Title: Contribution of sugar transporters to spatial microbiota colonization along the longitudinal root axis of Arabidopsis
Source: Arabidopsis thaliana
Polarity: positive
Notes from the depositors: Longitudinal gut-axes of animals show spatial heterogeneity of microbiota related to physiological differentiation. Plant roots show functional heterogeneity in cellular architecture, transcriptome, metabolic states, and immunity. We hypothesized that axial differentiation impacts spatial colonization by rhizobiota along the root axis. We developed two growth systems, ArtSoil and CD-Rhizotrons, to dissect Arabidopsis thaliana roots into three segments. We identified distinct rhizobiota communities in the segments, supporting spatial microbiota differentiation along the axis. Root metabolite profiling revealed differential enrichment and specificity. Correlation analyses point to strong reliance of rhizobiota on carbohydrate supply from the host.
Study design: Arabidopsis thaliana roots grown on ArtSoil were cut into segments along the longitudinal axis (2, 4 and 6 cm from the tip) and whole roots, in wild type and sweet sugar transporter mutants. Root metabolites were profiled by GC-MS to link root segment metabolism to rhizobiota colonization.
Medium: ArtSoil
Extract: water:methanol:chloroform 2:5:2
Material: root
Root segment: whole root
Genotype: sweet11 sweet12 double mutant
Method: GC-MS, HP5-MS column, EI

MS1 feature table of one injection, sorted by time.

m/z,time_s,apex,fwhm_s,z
160.0,343,2.8e3,1,-
167.0,344,3.8e3,1,1
163.0,344,2.8e3,1,-
212.0,344,1.7e3,1,-
137.0,344,1.7e3,1,-
155.0,344,2.7e3,1,1
220.0,344,2.0e3,2,-
274.0,344,1.6e3,2,-
207.0,344,1.0e4,2,1
113.0,345,2.7e3,2,-
129.0,345,3.7e3,2,-
99.1,347,5.3e3,1,-
83.0,347,2.0e3,2,-
98.1,348,4.3e3,2,-
71.0,348,3.8e3,2,-
87.0,348,3.7e3,2,-
190.0,349,3.3e3,4,-
104.0,349,3.6e3,4,-
116.0,349,2.2e3,3,-
206.0,349,4.4e3,1,-
220.1,349,2.3e3,1,-
174.0,349,1.5e3,2,-
103.1,350,1.4e4,3,-
133.1,350,1.2e4,2,-
86.0,350,4.4e3,4,-
251.0,350,3.4e3,1,-
101.0,350,2.5e3,3,-
221.0,350,2.0e3,2,-
151.0,350,2.7e3,2,-
136.0,351,6.7e3,2,1
150.0,351,4.9e3,3,-
175.1,351,8.0e3,1,1
160.0,351,2.5e3,1,1
146.1,352,3.1e3,6,-
115.0,352,3.1e3,2,-
219.1,352,2.6e3,1,1
129.0,352,2.1e3,2,-
179.0,353,1.6e3,2,1
241.0,355,3.0e3,1,1
197.0,355,2.9e3,1,1
120.0,355,2.7e3,1,-
92.0,356,2.0e3,2,-
137.0,356,2.6e3,1,-
84.0,356,1.5e3,2,-
138.0,356,1.5e3,2,-
122.0,356,1.1e4,1,1
136.0,356,7.3e3,2,-
97.0,356,5.4e3,2,-
94.9,356,2.1e3,1,-
83.0,356,1.9e3,3,-
98.0,356,1.8e3,1,-
181.0,356,3.7e3,1,1
112.0,356,1.8e3,1,-
117.0,358,4.8e3,2,-
119.0,358,4.7e3,2,-
211.0,358,4.2e3,1,1
96.0,358,3.7e3,2,-
299.0,358,3.1e3,1,1
124.0,358,2.6e3,1,-
85.0,358,2.3e3,2,-
145.0,358,2.0e3,1,-
193.0,358,1.3e4,1,1
189.0,358,1.3e4,1,1
247.0,358,1.3e4,1,1
133.0,358,1.3e4,2,-
263.0,358,9.2e3,1,-
176.9,358,7.8e3,1,-
265.0,358,7.2e3,1,1
205.0,358,5.3e3,1,-
203.0,358,4.1e3,1,-
264.0,358,3.1e3,1,-
87.0,358,2.9e3,3,-
174.9,358,2.6e3,1,-
162.9,358,2.6e3,2,-
140.0,358,2.3e3,1,-
178.9,358,1.9e3,1,-
177.9,358,1.8e3,2,-
164.9,358,1.8e3,2,-
175.9,358,1.8e3,2,-
160.9,358,1.7e3,1,1
158.9,358,1.6e3,1,-
154.0,358,4.8e3,1,-
171.2,359,4.0e3,1,1
113.1,359,3.9e3,1,-
115.0,359,3.8e3,3,-
97.0,359,3.2e3,2,-
146.1,362,2.3e3,3,-
89.0,364,2.7e3,2,-
174.0,365,1.1e4,1,1
115.0,365,2.8e3,2,-
99.0,365,1.8e3,2,-
228.1,365,5.1e3,1,-
97.0,366,4.5e3,1,-
95.0,366,1.7e3,3,-
128.1,366,4.4e3,2,-
166.0,368,4.2e3,1,1
85.0,368,2.0e3,4,-
174.1,369,7.8e3,1,-
175.0,369,2.3e3,2,-
193.0,370,1.1e4,1,1
189.0,370,9.3e3,2,-
205.0,370,4.2e3,1,-
211.0,370,3.0e3,1,-
203.0,370,2.9e3,1,-
87.0,370,2.8e3,2,-
163.0,370,2.7e3,1,-
190.0,370,2.5e3,2,-
95.9,370,2.5e3,2,-
124.0,370,2.3e3,1,-
176.0,370,1.6e3,1,-
177.9,370,1.5e3,1,-
164.9,370,1.5e3,1,-
133.0,370,1.0e4,1,-
247.0,370,9.5e3,1,1
263.0,370,6.4e3,1,1
177.0,370,5.9e3,1,-
265.0,370,5.3e3,1,-
140.0,370,4.4e3,1,-
119.0,370,4.0e3,2,-
299.0,370,2.4e3,1,1
179.0,370,1.9e3,1,-
266.0,370,1.8e3,1,-
187.1,370,3.9e3,1,1
145.0,370,2.8e3,2,-
103.9,370,2.4e3,2,-
256.0,370,2.0e3,1,1
100.0,372,4.4e3,2,-
115.0,372,4.0e3,2,-
101.0,372,6.1e3,1,-
129.0,372,4.3e3,2,-
87.0,372,3.5e3,2,-
61.0,372,3.3e3,2,-
66.9,372,3.2e3,2,-
71.1,372,2.9e3,2,-
151.0,372,1.6e3,2,-
88.0,373,1.4e4,1,-
102.0,373,5.4e3,1,-
203.0,373,3.2e3,1,-
174.9,373,2.3e3,1,-
88.9,373,3.1e3,2,-
128.0,373,2.5e3,5,-
174.1,376,8.1e3,1,-
285.0,376,2.2e3,1,1
169.9,376,1.9e3,1,-
244.0,376,1.8e3,1,-
186.0,376,3.6e3,1,1
221.0,377,4.8e3,2,1
251.0,377,2.7e3,2,1
197.1,377,2.3e3,1,-
83.0,378,1.5e3,2,-
117.0,378,1.2e4,1,-
129.0,378,3.8e3,2,-
132.0,378,5.9e3,2,-
146.1,378,2.2e3,2,-
145.0,378,2.2e3,1,-
105.0,380,2.7e3,3,-
66.0,381,1.3e4,2,-
66.9,381,2.7e3,2,-
162.0,381,2.0e3,1,-
133.0,382,1.1e4,2,-
161.1,382,7.9e3,1,-
103.0,382,5.6e3,2,-
178.0,382,4.6e3,1,-
81.0,382,3.2e3,2,-
150.0,382,2.1e3,1,-
71.0,382,2.0e3,3,-
179.0,382,2.0e3,1,-
281.0,383,2.1e3,2,-
173.1,386,3.6e3,1,1
129.0,387,3.0e3,2,-
201.1,387,1.0e4,1,1
145.0,387,6.0e3,1,-
160.1,387,5.5e3,1,1
117.0,387,5.5e3,2,-
98.1,387,3.4e3,2,-
83.1,387,3.2e3,2,-
144.0,387,3.2e3,2,-
146.1,387,3.0e3,6,-
154.0,390,5.4e3,1,-
169.9,391,3.8e3,1,1
217.0,391,6.5e3,1,1
102.0,391,2.8e3,2,-
173.0,394,2.1e3,1,-
154.0,394,1.1e4,2,1
311.0,394,2.1e3,1,-
67.0,397,2.3e3,2,-
117.0,397,9.1e3,2,-
115.0,397,6.4e3,2,-
160.1,397,4.9e3,1,-
109.1,397,4.1e3,2,-
111.1,397,3.4e3,1,-
146.1,397,3.1e3,5,-
144.0,397,1.9e3,1,-
145.0,397,9.6e3,1,-
159.1,397,9.0e3,1,-
129.0,397,7.4e3,1,-
143.1,397,5.7e3,2,-
113.0,397,4.9e3,2,-
70.0,397,4.1e3,2,-
173.0,397,2.9e3,1,-
